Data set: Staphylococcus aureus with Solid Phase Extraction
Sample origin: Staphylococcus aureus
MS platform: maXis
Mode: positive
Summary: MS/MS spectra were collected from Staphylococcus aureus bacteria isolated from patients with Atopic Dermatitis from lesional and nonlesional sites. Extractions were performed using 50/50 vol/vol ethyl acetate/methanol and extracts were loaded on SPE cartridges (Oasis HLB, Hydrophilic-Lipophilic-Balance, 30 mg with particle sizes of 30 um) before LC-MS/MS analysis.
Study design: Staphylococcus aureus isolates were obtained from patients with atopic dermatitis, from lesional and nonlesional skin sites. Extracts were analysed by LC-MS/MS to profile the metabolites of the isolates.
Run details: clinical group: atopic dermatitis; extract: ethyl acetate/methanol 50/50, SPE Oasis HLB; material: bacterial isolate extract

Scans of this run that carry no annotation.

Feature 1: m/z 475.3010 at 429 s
{144.0664, 12}
{175.0161, 12}
{251.0457, 92}
{252.0486, 8}
{307.1099, 58}
{308.1346, 15}
{309.1136, 11}
{363.1695, 100}
{364.1760, 21}
{376.2131, 9}
{419.2329, 67}
{420.2310, 18}
{421.2473, 9}
{439.2489, 15}
{473.2998, 14}
{473.3316, 15}
{475.3017, 78}

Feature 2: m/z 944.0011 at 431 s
{244.9721, 16}
{281.8304, 13}
{343.9627, 17}
{354.2717, 19}
{514.2272, 14}
{527.2745, 23}
{557.9700, 12}
{608.9043, 8}
{690.3040, 11}
{923.0143, 4}
{943.9993, 100}

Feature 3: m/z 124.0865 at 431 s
{123.0895, 10}
{124.0417, 17}
{124.0843, 100}

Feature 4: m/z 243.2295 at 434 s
{85.0877, 4}
{89.0580, 3}
{104.0819, 6}
{125.0932, 4}
{135.1165, 4}
{139.0993, 3}
{174.1473, 4}
{186.1589, 4}
{191.1725, 5}
{205.1963, 6}
{225.2118, 4}
{241.2099, 2}
{243.2278, 100}

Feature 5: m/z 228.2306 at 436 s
{228.2298, 100}

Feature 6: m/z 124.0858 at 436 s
{124.0441, 10}
{124.0858, 100}
{124.3205, 5}

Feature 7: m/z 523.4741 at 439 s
{81.0684, 5}
{83.0856, 14}
{95.0839, 35}
{96.0807, 16}
{207.2072, 15}
{247.7414, 6}
{269.1379, 13}
{290.0229, 15}
{317.8878, 6}
{422.3424, 7}
{460.0907, 9}
{485.2503, 6}
{519.3715, 6}
{521.2523, 13}
{523.4756, 100}

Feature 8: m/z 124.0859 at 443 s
{124.0830, 100}
{124.1220, 11}
{124.1619, 3}

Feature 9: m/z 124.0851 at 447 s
{97.0733, 20}
{124.0859, 100}

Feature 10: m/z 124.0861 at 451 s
{123.9615, 13}
{124.0647, 8}
{124.0874, 100}

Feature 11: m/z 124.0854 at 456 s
{123.0778, 7}
{123.9666, 10}
{124.0639, 18}
{124.0848, 100}

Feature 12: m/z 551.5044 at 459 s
{95.0863, 13}
{123.1139, 19}
{280.1770, 7}
{297.0880, 8}
{299.0377, 8}
{371.0107, 10}
{371.1022, 15}
{436.8253, 10}
{549.3025, 4}
{551.4991, 100}

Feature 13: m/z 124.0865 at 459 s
{123.0923, 12}
{124.0366, 15}
{124.0846, 100}
{124.1252, 5}

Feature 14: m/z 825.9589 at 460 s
{198.9763, 22}
{222.8580, 15}
{236.9734, 7}
{258.9781, 10}
{264.8933, 16}
{271.9537, 18}
{299.9185, 13}
{302.8007, 13}
{315.2331, 18}
{357.9084, 13}
{386.7228, 9}
{430.9612, 7}
{469.9189, 24}
{490.9275, 9}
{561.9259, 12}
{581.9271, 11}
{675.9545, 10}
{677.9833, 19}
{740.4534, 7}
{767.3676, 8}
{767.4862, 11}
{768.4162, 9}
{769.4683, 10}
{782.4341, 8}
{821.9273, 12}
{823.5410, 7}
{824.4167, 16}
{825.9545, 100}

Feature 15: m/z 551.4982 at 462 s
{110.1052, 5}
{215.1145, 8}
{251.1135, 8}
{285.0020, 8}
{327.8098, 3}
{355.0647, 6}
{371.1010, 7}
{402.9565, 10}
{483.2372, 7}
{509.2196, 3}
{551.5042, 100}

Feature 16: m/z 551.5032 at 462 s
{83.0854, 18}
{95.0853, 26}
{96.0859, 16}
{186.9456, 10}
{194.9541, 11}
{218.9173, 12}
{219.9146, 11}
{237.0959, 12}
{239.0125, 15}
{240.2602, 5}
{248.9866, 9}
{323.1443, 6}
{371.0981, 8}
{392.7073, 13}
{394.9677, 6}
{409.1759, 10}
{430.8799, 5}
{438.1896, 13}
{455.9395, 9}
{461.2737, 10}
{466.9043, 7}
{492.9863, 7}
{539.0388, 5}
{549.1229, 6}
{551.4993, 100}

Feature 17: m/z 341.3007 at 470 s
{104.0769, 21}
{112.1138, 8}
{267.2629, 24}
{283.2505, 17}
{301.2161, 22}
{339.1592, 17}
{339.2480, 30}
{341.3044, 100}

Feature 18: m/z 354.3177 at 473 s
{77.0004, 15}
{97.0425, 26}
{117.0665, 7}
{129.9862, 20}
{139.1326, 5}
{147.0725, 12}
{181.0143, 19}
{230.1323, 15}
{284.2855, 16}
{295.2746, 17}
{313.2911, 19}
{314.2163, 18}
{331.2964, 100}
{331.4070, 6}
{332.3014, 10}
{349.3062, 12}
{352.1993, 22}
{354.3128, 47}

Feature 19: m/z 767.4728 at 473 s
{176.9765, 16}
{177.0003, 20}
{198.9743, 100}
{216.9856, 15}
{315.2277, 12}
{327.2895, 13}
{351.2041, 18}
{413.2212, 24}
{416.4084, 7}
{423.1814, 19}
{423.3584, 10}
{426.2464, 8}
{446.9239, 10}
{451.2126, 18}
{525.2642, 10}
{545.0425, 8}
{597.9627, 6}
{757.4971, 8}

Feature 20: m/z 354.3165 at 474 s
{117.0663, 10}
{187.0054, 23}
{242.8346, 10}
{283.2436, 17}
{295.2798, 13}
{313.2813, 15}
{331.2716, 8}
{331.2994, 100}
{332.2970, 13}
{332.3352, 21}
{352.3438, 10}
{354.3202, 53}

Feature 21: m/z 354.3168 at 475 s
{113.0760, 13}
{117.0712, 27}
{123.1155, 17}
{125.0239, 7}
{153.1644, 21}
{231.1366, 15}
{279.2389, 13}
{284.9811, 14}
{298.1226, 18}
{298.3089, 16}
{313.2752, 15}
{313.3762, 14}
{331.2985, 100}
{332.2604, 9}
{332.3004, 34}
{333.3215, 23}
{349.3144, 17}

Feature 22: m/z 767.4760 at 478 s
{95.0871, 7}
{198.9688, 66}
{216.9871, 8}
{225.2207, 7}
{381.1489, 10}
{401.1911, 7}
{423.1873, 9}
{453.2102, 4}
{476.2542, 7}
{497.2090, 6}
{579.5342, 4}
{593.5121, 5}
{593.5487, 14}
{594.5394, 4}
{719.4887, 6}
{767.4810, 100}

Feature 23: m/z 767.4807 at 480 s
{198.9689, 100}
{216.9781, 8}
{250.0874, 6}
{251.1281, 10}
{315.2330, 8}
{377.2465, 14}
{423.1865, 17}
{451.2400, 12}
{467.9978, 5}
{503.2975, 6}
{579.5432, 6}
{580.5243, 7}
{704.4895, 6}
{730.0361, 9}
{734.8102, 8}
{765.1864, 4}

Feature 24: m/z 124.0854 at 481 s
{115.9620, 4}
{124.0855, 100}

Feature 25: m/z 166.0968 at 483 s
{124.0893, 11}
{166.0942, 100}

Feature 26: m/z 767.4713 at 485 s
{197.0078, 6}
{198.9713, 39}
{216.9857, 7}
{249.1371, 9}
{311.8833, 2}
{351.2495, 6}
{378.8412, 4}
{381.2131, 3}
{401.2055, 9}
{402.9496, 5}
{424.1935, 10}
{475.2437, 10}
{529.7191, 9}
{537.7211, 4}
{579.5377, 8}
{593.5512, 7}
{594.5546, 8}
{700.2382, 8}
{749.4639, 7}
{765.5184, 5}
{767.4763, 100}

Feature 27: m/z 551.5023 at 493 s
{95.0871, 9}
{111.1055, 4}
{137.1337, 4}
{208.2149, 5}
{264.8582, 6}
{282.2631, 3}
{325.1515, 1}
{340.8013, 5}
{370.7858, 3}
{382.9322, 5}
{388.8477, 8}
{454.8233, 3}
{470.8700, 4}
{529.1040, 4}
{547.0584, 2}
{548.3990, 4}
{551.4993, 100}

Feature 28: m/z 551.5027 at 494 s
{95.0846, 9}
{119.9444, 10}
{125.1279, 9}
{137.1315, 8}
{151.1410, 8}
{179.1913, 7}
{200.0644, 8}
{221.1094, 9}
{265.9561, 9}
{298.3426, 8}
{320.8626, 8}
{360.1924, 7}
{417.3658, 4}
{490.3208, 6}
{549.3840, 5}
{551.5049, 100}

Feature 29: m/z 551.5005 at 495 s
{95.0841, 10}
{97.1029, 9}
{109.1022, 9}
{154.0427, 6}
{223.0640, 7}
{225.2130, 4}
{268.2169, 5}
{295.1550, 8}
{299.1471, 5}
{383.2997, 5}
{394.4850, 4}
{508.1087, 3}
{549.3611, 8}
{551.5008, 100}

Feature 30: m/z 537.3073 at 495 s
{223.0603, 10}
{232.9982, 7}
{249.1158, 8}
{282.2775, 10}
{286.1020, 4}
{317.3133, 8}
{490.8979, 8}
{534.3979, 4}
{535.2747, 10}
{535.3563, 12}
{537.3006, 100}

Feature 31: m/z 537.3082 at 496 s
{297.1594, 49}
{311.1771, 100}
{398.7303, 72}
{449.7648, 77}
{488.9218, 22}
{534.3379, 35}

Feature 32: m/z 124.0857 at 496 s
{84.0823, 3}
{124.0854, 100}

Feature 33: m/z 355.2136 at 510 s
{89.9408, 12}
{137.0017, 17}
{159.0151, 11}
{189.0711, 8}
{254.1639, 12}
{286.1435, 8}
{287.1698, 23}
{314.1895, 100}
{315.1918, 27}
{316.1785, 9}
{317.1867, 12}

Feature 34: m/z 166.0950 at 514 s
{165.1125, 31}
{166.0935, 100}
{166.2281, 7}
{166.4064, 5}
{166.5708, 6}

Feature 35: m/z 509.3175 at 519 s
{179.1066, 14}
{321.1503, 9}
{371.1649, 15}
{418.0901, 9}
{468.2645, 10}
{506.3343, 24}
{509.3139, 100}

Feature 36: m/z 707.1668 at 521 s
{184.8831, 14}
{225.0600, 22}
{245.0699, 12}
{250.9747, 12}
{286.0127, 20}
{287.0094, 9}
{297.1049, 12}
{330.0640, 16}
{360.0259, 8}
{361.0227, 10}
{370.2199, 9}
{371.1065, 8}
{372.0893, 9}
{373.0956, 9}
{374.0907, 8}
{437.1552, 10}
{447.1413, 9}
{464.1289, 11}
{537.4986, 25}
{537.7873, 11}
{539.1407, 7}
{553.5134, 16}
{603.2689, 16}
{659.4279, 10}
{705.4462, 9}
{705.5083, 9}
{705.6150, 9}
{707.1633, 100}

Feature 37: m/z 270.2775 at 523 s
{137.0696, 4}
{177.0932, 3}
{184.8870, 3}
{189.9986, 6}
{235.1870, 7}
{270.2791, 100}

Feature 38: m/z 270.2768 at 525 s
{200.2049, 4}
{270.2787, 100}

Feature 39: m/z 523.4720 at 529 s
{100.1094, 78}
{137.1300, 100}
{162.9911, 78}
{357.1705, 62}
{482.2570, 75}
{516.3270, 59}
{521.3069, 82}

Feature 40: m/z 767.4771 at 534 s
{101.0745, 12}
{157.1200, 5}
{197.0166, 5}
{198.9712, 28}
{212.9778, 9}
{257.0167, 6}
{262.2005, 9}
{287.1901, 7}
{315.2281, 3}
{368.3541, 8}
{435.2998, 4}
{443.2892, 4}
{473.2778, 5}
{477.2387, 4}
{480.3092, 3}
{497.1977, 9}
{526.2603, 2}
{580.5378, 8}
{593.4822, 4}
{593.5356, 10}
{594.5545, 5}
{693.4390, 6}
{763.3305, 6}
{763.4716, 5}
{764.4933, 5}
{765.5052, 7}
{767.4739, 100}

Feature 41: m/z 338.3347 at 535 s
{97.0987, 67}
{107.0862, 100}
{109.0946, 46}
{167.1859, 63}
{237.1071, 96}
{335.1519, 22}
{336.1898, 79}

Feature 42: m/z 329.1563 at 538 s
{107.9672, 25}
{137.0546, 30}
{160.8794, 17}
{232.8591, 13}
{283.8205, 14}
{283.9811, 13}
{327.2005, 14}
{329.1560, 100}

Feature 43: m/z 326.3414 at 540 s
{158.9597, 6}
{242.1090, 7}
{256.2572, 6}
{269.1324, 10}
{284.8036, 7}
{326.3430, 100}

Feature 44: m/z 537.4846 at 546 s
{87.0460, 29}
{125.1280, 35}
{201.0450, 24}
{282.2815, 100}
{299.2864, 28}
{300.2967, 33}
{431.2294, 22}
{469.3045, 18}
{478.2705, 21}
{507.8275, 23}
{524.4378, 19}
{537.4839, 90}

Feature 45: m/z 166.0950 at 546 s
{125.0843, 5}
{166.0975, 100}

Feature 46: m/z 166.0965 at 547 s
{124.0838, 18}
{166.0959, 100}

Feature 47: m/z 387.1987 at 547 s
{187.0385, 9}
{242.0317, 8}
{257.1875, 17}
{311.3091, 12}
{315.0952, 8}
{338.3447, 8}
{339.3365, 7}
{341.1940, 10}
{368.0215, 10}
{370.3145, 7}
{385.2124, 5}
{385.2633, 14}
{387.1984, 100}

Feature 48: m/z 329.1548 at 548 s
{110.0994, 77}
{270.2502, 100}
{283.8990, 48}
{284.1500, 49}
{327.2544, 55}

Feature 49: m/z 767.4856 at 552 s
{101.0693, 39}
{198.9708, 100}
{203.1257, 30}
{205.0851, 16}
{216.9858, 24}
{248.8606, 12}
{287.1972, 9}
{288.1956, 6}
{314.2725, 9}
{367.1532, 24}
{475.2336, 19}
{497.1623, 9}
{503.2615, 13}
{551.5101, 15}
{579.5224, 9}
{593.4882, 9}
{593.5740, 18}
{594.5433, 31}
{598.9495, 11}
{685.4704, 7}
{756.4310, 6}
{764.5174, 11}
{765.3827, 17}

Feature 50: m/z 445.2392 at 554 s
{143.0702, 33}
{149.0199, 72}
{167.0359, 51}
{185.0760, 98}
{341.1890, 40}
{399.2302, 100}
{443.1264, 36}
{443.2989, 37}
{443.3276, 37}

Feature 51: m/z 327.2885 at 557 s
{97.0949, 10}
{125.1159, 7}
{167.1716, 9}
{199.0844, 10}
{327.2866, 100}
